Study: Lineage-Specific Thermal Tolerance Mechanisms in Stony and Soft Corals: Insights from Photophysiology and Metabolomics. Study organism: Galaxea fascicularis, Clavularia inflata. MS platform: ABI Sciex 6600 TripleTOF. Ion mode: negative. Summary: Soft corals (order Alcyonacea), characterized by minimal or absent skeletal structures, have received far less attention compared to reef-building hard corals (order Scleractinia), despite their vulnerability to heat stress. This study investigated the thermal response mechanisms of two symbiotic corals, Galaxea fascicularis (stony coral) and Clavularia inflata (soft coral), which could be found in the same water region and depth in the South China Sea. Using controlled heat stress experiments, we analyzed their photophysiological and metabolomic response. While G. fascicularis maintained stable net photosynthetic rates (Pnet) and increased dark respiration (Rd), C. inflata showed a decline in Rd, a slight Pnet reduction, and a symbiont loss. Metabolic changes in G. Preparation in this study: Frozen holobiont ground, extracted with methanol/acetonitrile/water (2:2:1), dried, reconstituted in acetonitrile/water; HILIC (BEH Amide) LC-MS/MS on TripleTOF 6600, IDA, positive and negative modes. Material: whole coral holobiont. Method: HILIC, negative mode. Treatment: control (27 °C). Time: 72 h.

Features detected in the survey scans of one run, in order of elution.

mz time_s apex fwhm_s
113.024 46 1.5e4 10
502.314 46 1.4e4 3
524.274 46 1.3e4 7
220.109 46 1.2e4 3
193.097 46 1.2e4 3
179.044 46 7.6e3 5
383.294 46 7.6e3 3
474.133 46 6.7e3 4
488.147 46 6.7e3 5
271.060 46 6.6e3 8
274.002 46 6.4e3 9
157.050 46 6.4e3 3
273.084 46 5.7e3 5
248.092 46 5.7e3 7
121.029 46 5.6e3 5
280.997 46 5.2e3 3
334.104 46 5.1e3 4
230.010 46 4.6e3 21
479.124 46 4.2e3 6
116.929 47 3.7e4 7
476.276 47 3.5e4 5
161.045 47 3.3e4 8
255.062 47 2.1e4 4
417.110 47 1.8e4 3
630.439 47 1.6e4 3
520.326 47 1.4e4 3
357.279 47 1.4e4 4
335.294 47 1.1e4 3
444.125 47 1.1e4 4
407.293 47 1.0e4 3
168.066 47 1.0e4 5
187.060 47 1.0e4 5
355.262 47 1.0e4 3
245.089 47 6.9e3 4
178.050 47 6.0e3 8
419.111 47 5.8e3 7
428.129 47 5.7e3 5
332.085 47 5.0e3 4
377.106 47 4.6e3 4
231.075 47 4.2e3 7
171.138 47 4.2e3 6
125.928 47 3.8e3 5
99.008 47 2.8e3 4
400.126 47 3.1e4 2
251.052 47 2.9e4 7
604.422 47 2.7e4 3
289.083 47 2.1e4 7
343.157 47 2.1e4 10
87.009 47 2.0e4 7
371.188 47 2.0e4 3
330.216 47 1.9e4 3
337.310 47 1.7e4 3
210.023 47 1.6e4 5
187.024 47 1.4e4 10
320.089 47 1.4e4 3
379.114 47 1.3e4 8
173.045 47 1.1e4 5
225.051 47 8.4e3 5
272.101 47 7.4e3 6
314.149 47 7.1e3 3
264.133 47 6.2e3 3
248.188 47 5.1e3 93
355.072 47 5.0e3 3
291.096 47 4.4e3 3
119.975 47 4.1e3 3
239.067 48 2.8e4 6
474.282 48 2.0e4 4
293.114 48 2.0e4 3
290.087 48 1.8e4 8
556.176 48 1.7e4 6
154.050 48 1.7e4 5
112.004 48 1.2e4 4
256.996 48 9.0e3 6
312.002 48 7.8e3 5
311.090 48 5.4e3 3
200.057 48 5.4e3 3
261.051 48 3.8e3 4
364.114 49 3.6e4 5
196.061 49 3.5e4 5
195.040 49 3.4e4 5
357.172 49 3.2e4 5
789.552 49 2.4e4 3
302.272 49 2.3e4 3
248.139 49 2.0e4 3
276.126 49 1.7e4 6
581.205 49 1.6e4 3
293.247 49 8.7e3 3
195.076 49 4.8e3 3
261.087 49 3.9e3 6
258.231 49 2.8e4 3
267.233 49 2.5e4 3
142.050 49 2.3e4 4
310.104 49 2.3e4 3
295.092 49 8.8e3 6
390.029 50 3.1e4 3
447.039 50 2.0e4 3
449.036 50 1.8e4 6
475.034 50 1.6e4 4
330.108 50 1.5e4 6
446.037 50 1.1e4 4
269.248 50 1.1e4 2
462.295 50 1.0e4 5
165.066 50 6.8e3 4
467.173 50 6.0e3 6
390.128 50 5.2e3 5
207.113 51 3.9e4 5
458.074 51 3.7e4 6
456.075 51 3.2e4 5
161.071 51 3.0e4 6
363.049 51 2.9e4 14
258.060 51 2.4e4 4
655.443 51 1.9e4 3
444.040 51 9.4e3 4
373.102 51 9.1e3 4
464.164 51 7.5e3 3
185.012 51 6.5e3 10
228.078 51 6.4e3 6
262.988 51 5.2e3 81
229.038 51 4.6e3 10
282.061 51 4.0e3 9
225.026 51 3.9e4 10
827.486 51 3.6e4 3
477.047 51 3.2e4 12
574.214 51 3.1e4 3
378.013 51 8.7e3 3
332.162 51 8.0e3 3
157.025 51 6.7e3 3
621.194 51 6.5e3 6
442.258 51 6.2e3 5
328.102 51 6.1e3 4
502.167 51 5.0e3 6
440.243 51 4.6e3 4
595.053 51 4.2e3 4
184.024 51 3.9e3 4
369.122 51 3.8e3 3
188.082 52 2.7e4 6
833.471 52 2.7e4 3
536.186 52 2.5e4 8
375.018 52 2.3e4 4
767.473 52 2.3e4 3
377.016 52 2.2e4 5
590.204 52 1.7e4 11
511.288 52 1.7e4 3
627.412 52 1.6e4 3
260.052 52 1.1e4 2
835.473 52 1.1e4 3
547.227 52 9.5e3 8
265.106 52 7.6e3 6
338.006 52 7.3e3 3
515.128 52 5.8e3 9
748.513 52 5.1e3 6
651.216 52 4.9e3 7
241.767 52 4.7e3 8
344.158 52 4.7e3 9
346.088 52 4.5e3 10
338.054 52 2.2e4 10
445.177 52 1.7e4 2
443.176 52 1.6e4 2
344.088 52 1.5e4 10
403.260 52 1.5e4 3
778.535 52 1.2e4 3
380.032 52 1.1e4 3
378.132 52 1.1e4 5
905.597 52 1.1e4 3
382.031 52 1.0e4 3
381.126 52 8.9e3 11
197.057 52 8.6e3 4
232.046 52 6.0e3 3
214.033 52 5.0e3 4
520.074 53 3.7e4 3
518.074 53 3.5e4 3
877.559 53 1.4e4 4
465.034 53 1.2e4 6
174.066 53 1.2e4 7
243.765 53 1.0e4 8
293.211 53 8.2e3 7
618.110 53 7.2e3 4
459.075 53 6.5e3 6
381.095 53 5.7e3 17
457.076 53 5.4e3 5
80.666 53 4.9e3 11
616.113 53 4.5e3 5
327.928 53 3.7e3 4
433.007 53 3.6e3 8
495.212 54 3.7e4 3
493.214 54 2.8e4 3
339.119 54 2.3e4 4
750.533 54 1.8e4 7
375.228 54 1.7e4 3
193.097 54 1.6e4 7
220.108 54 1.4e4 7
463.035 54 1.2e4 6
182.824 54 1.1e4 11
351.083 54 9.0e3 9
449.265 54 5.4e3 3
379.245 54 4.9e3 4
245.762 54 4.5e3 6
81.365 54 3.3e3 8
589.198 54 3.5e4 11
397.294 54 2.8e4 4
276.087 54 1.7e4 33
265.966 54 1.4e4 7
390.153 54 1.1e4 20
281.997 54 9.8e3 9
381.263 54 9.3e3 6
489.053 54 9.1e3 3
567.206 54 7.2e3 13
703.194 54 6.1e3 12
421.037 54 6.1e3 4
411.978 54 6.0e3 3
184.822 54 5.8e3 9
881.393 54 5.6e3 4
309.107 54 5.3e3 6
160.843 54 4.5e3 6
238.753 54 4.2e3 6
431.005 54 3.8e3 4
271.052 54 3.5e3 4
368.018 54 3.1e3 6
79.361 54 3.1e3 6
848.501 55 1.5e4 10
283.996 55 7.3e3 7
447.286 55 6.1e3 3
244.082 55 6.0e3 6
240.752 55 4.5e3 5
78.675 55 3.8e3 11
244.047 55 3.7e3 9
330.252 55 3.5e3 3
872.515 55 3.4e3 5
425.010 55 3.3e3 3
846.495 56 2.2e4 10
417.144 56 1.6e4 4
239.969 56 1.6e4 5
273.221 56 1.5e4 3
286.090 56 7.2e3 10
395.112 56 5.0e3 3
408.807 56 5.0e3 4
183.102 56 3.7e3 6
938.510 56 3.4e3 3
231.001 56 3.2e3 7
619.231 56 3.1e3 6
569.144 56 3.0e3 4
178.843 56 2.3e4 11
411.235 56 1.9e4 4
271.207 56 1.7e4 4
237.971 56 1.4e4 6
493.160 56 1.3e4 3
394.130 56 8.6e3 4
649.225 56 4.8e3 6
595.128 56 4.2e3 8
407.119 56 4.1e3 5
625.155 56 3.7e3 4
595.226 56 3.6e3 6
606.196 56 3.5e3 3
265.179 57 1.8e4 6
418.185 57 1.2e4 10
295.227 57 6.5e3 8
447.117 57 5.8e3 7
850.515 57 5.8e3 8
597.127 57 5.4e3 8
417.239 57 5.1e3 4
1014.470 57 4.6e3 10
276.047 57 4.4e3 3
701.197 57 4.0e3 9
231.078 57 3.2e3 5
131.034 57 2.7e3 4
180.841 58 2.4e4 11
1037.478 58 1.7e4 8
213.051 58 1.6e4 4
297.170 58 1.5e4 3
876.540 58 1.3e4 12
331.077 58 1.1e4 4
1011.464 58 9.9e3 11
844.487 58 9.6e3 8
267.195 58 8.5e3 4
408.244 58 5.6e3 6
834.454 58 5.2e3 8
247.133 58 4.5e3 13
297.242 58 3.8e3 4
433.138 58 3.6e3 6
623.197 58 3.4e3 7
529.165 58 2.2e4 6
264.980 58 1.8e4 3
266.981 58 1.4e4 3
1039.481 58 1.4e4 11
885.480 58 1.3e4 6
599.068 58 1.3e4 5
847.498 58 9.5e3 7
395.242 58 7.2e3 6
338.240 58 5.7e3 17
580.291 58 5.4e3 4
158.045 58 5.3e3 4
431.133 58 5.2e3 4
410.219 58 4.7e3 5
474.138 58 4.5e3 7
439.144 58 4.3e3 8
256.997 58 4.2e3 6
592.361 58 4.2e3 3
1035.469 58 3.7e3 3
625.199 58 3.3e3 4
480.052 58 3.2e3 4
687.199 59 3.6e4 3
291.195 59 3.2e4 5
685.201 59 3.1e4 3
268.985 59 3.0e4 14
597.070 59 1.5e4 4
275.075 59 1.4e4 10
874.528 59 1.1e4 10
475.153 59 6.3e3 3
571.238 59 5.4e3 7
485.228 59 5.2e3 6
753.560 59 4.1e3 11
243.175 59 3.8e3 3
590.343 59 3.0e3 4
541.118 59 2.7e3 4
593.214 59 3.1e4 10
365.016 59 1.6e4 4
363.020 59 1.4e4 4
1038.482 59 8.8e3 8
433.307 59 8.8e3 9
877.539 59 6.2e3 9
888.553 59 5.9e3 7
569.222 59 5.9e3 11
838.485 59 4.8e3 9
228.124 59 4.1e3 15
890.566 60 1.8e4 8
571.309 60 1.6e4 5
596.442 60 1.2e4 7
1013.465 60 1.1e4 12
324.039 60 9.9e3 12
257.227 60 8.7e3 5
481.198 60 6.9e3 3
487.098 60 6.1e3 5
473.154 60 4.3e3 3
543.122 60 4.3e3 6
287.166 60 4.2e3 3
843.525 60 3.9e3 11
350.206 60 3.0e3 3
416.136 60 3.0e3 9
562.313 61 3.5e4 11
463.132 61 1.6e4 5
155.071 61 1.6e4 6
515.147 61 1.5e4 7
511.288 61 1.2e4 7
236.093 61 1.0e4 5
286.092 61 7.1e3 9
479.199 61 6.6e3 4
630.318 61 6.5e3 7
408.240 61 4.3e3 7
237.088 61 3.8e3 25
439.137 61 3.8e3 9
491.148 61 3.5e3 3
299.201 61 3.7e4 4
865.512 61 2.7e4 8
393.227 61 2.3e4 5
348.262 61 1.2e4 4
399.275 61 7.9e3 4
357.205 61 6.0e3 17
547.261 61 5.7e3 4
862.533 61 4.5e3 10
827.590 61 3.0e3 4
437.127 61 2.7e3 7
839.497 62 2.2e4 11
375.221 62 1.1e4 20
884.601 62 1.1e4 9
832.571 62 7.5e3 8
810.645 62 6.1e3 5
436.091 62 6.1e3 4
318.066 62 5.4e3 4
293.176 62 5.3e3 8
479.121 62 5.2e3 11
259.013 62 5.0e3 9
159.030 62 4.9e3 18
882.585 62 4.6e3 14
125.060 62 4.3e3 13
900.640 62 4.1e3 5
129.055 62 4.1e3 10
175.007 62 4.1e3 4
834.583 62 4.0e3 6
293.136 62 3.9e3 9
860.600 62 3.8e3 9
122.025 62 3.1e3 9
667.203 62 3.1e3 14
219.102 62 2.9e3 13
782.615 62 2.9e3 4
143.107 62 2.6e3 21
241.074 63 1.3e4 5
137.060 63 9.6e3 15
212.004 63 8.5e3 14
912.631 63 8.4e3 14
405.148 63 8.1e3 5
171.049 63 8.0e3 33
506.275 63 7.5e3 8
928.670 63 7.4e3 5
357.207 63 6.9e3 8
275.040 63 6.4e3 8
419.170 63 6.2e3 3
407.125 63 5.5e3 13
243.069 63 5.3e3 35
854.625 63 5.0e3 9
1017.578 63 4.8e3 11
